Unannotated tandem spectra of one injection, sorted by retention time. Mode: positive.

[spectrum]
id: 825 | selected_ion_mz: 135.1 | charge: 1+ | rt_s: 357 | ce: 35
88.0,100
89.0,79
116.8,4
118.0,12

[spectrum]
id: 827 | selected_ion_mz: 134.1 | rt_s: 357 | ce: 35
87.0,66
88.0,100
115.9,4
117.0,8

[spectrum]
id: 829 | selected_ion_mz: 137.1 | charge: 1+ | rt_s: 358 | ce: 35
89.0,27
90.0,100
91.0,4
119.0,5
120.0,8

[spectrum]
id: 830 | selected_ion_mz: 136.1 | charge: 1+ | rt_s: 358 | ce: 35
89.0,100
90.0,38
117.8,4
118.9,10

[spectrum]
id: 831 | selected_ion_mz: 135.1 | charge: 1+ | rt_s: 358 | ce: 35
87.9,100
89.0,59
118.1,8

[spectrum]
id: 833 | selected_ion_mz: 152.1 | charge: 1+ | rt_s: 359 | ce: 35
135.1,100

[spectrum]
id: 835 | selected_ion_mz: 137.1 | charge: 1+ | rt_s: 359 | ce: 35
88.9,27
90.1,100
91.1,4
119.0,5
120.0,8

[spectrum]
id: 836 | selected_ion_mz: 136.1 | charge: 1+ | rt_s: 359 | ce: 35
89.0,100
90.0,42
117.8,4
118.9,10

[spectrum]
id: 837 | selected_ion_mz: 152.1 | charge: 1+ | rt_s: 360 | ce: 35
135.0,100

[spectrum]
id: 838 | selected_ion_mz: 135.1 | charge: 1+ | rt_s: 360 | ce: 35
88.0,100
89.0,48
106.1,5
118.0,6

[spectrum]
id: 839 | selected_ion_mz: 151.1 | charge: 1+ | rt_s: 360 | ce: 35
134.1,100

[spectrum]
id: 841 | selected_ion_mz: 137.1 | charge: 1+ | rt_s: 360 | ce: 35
89.0,29
90.1,100
91.1,4
119.0,5
119.9,6

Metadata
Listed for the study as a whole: Medicago truncatula, blank sample
Acquired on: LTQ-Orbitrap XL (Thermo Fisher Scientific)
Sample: cultivar: Jemalong A17; treatment: 13C-labeled; tissue: shoot
Title: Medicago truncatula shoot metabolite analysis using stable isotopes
